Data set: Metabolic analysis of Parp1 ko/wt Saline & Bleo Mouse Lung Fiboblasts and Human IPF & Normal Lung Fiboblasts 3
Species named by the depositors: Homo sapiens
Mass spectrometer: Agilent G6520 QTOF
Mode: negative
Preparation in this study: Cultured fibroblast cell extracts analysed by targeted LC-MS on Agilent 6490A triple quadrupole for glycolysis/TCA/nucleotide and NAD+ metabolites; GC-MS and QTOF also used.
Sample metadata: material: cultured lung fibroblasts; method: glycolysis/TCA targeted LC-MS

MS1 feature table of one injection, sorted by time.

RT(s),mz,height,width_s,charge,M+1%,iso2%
128,632.592,2.6e3,20,1,45,-
128,674.502,2.5e3,9,-,-,-
128,309.222,2.4e3,19,-,-,-
128,358.294,2.3e3,23,-,-,-
128,639.549,1.9e3,10,-,-,-
128,800.649,1.9e3,20,-,-,-
128,280.239,1.6e3,23,-,-,-
128,541.364,1.4e3,29,-,-,-
128,1176.235,1.4e3,30,-,-,-
128,626.344,1.3e3,35,-,-,-
128,215.031,1.3e3,8,-,-,-
128,696.313,1.2e3,20,-,-,-
128,331.262,1.2e3,19,-,-,-
128,607.423,1.2e3,17,-,-,-
128,830.622,1.2e3,13,-,-,-
128,801.642,1.1e3,13,-,-,-
128,384.230,8.8e2,16,-,-,-
129,660.540,2.6e3,14,-,-,-
129,386.326,2.1e3,24,-,-,-
129,327.232,1.7e3,22,-,-,-
129,636.579,1.6e3,23,-,-,-
129,443.331,1.6e3,16,-,-,-
129,568.515,1.2e3,14,-,-,-
129,539.517,1.2e3,18,-,-,-
129,467.332,1.1e3,12,-,-,-
130,621.441,2.8e3,20,-,-,-
130,441.300,2.3e3,13,-,-,-
130,648.464,1.1e3,17,-,-,-
130,634.440,1.1e3,13,-,-,-
131,241.214,1.4e3,13,-,-,-
131,312.289,1.2e3,19,-,-,-
132,741.523,1.3e3,13,-,-,-
132,743.551,1.1e3,12,-,-,-
133,211.098,2.1e3,27,-,-,-
133,663.628,1.8e3,6,-,-,-
133,299.179,1.6e3,13,-,-,-
133,535.491,1.5e3,25,-,-,-
133,329.247,1.4e3,16,-,-,-
133,242.175,1.3e3,32,-,-,-
133,830.609,1.2e3,7,-,-,-
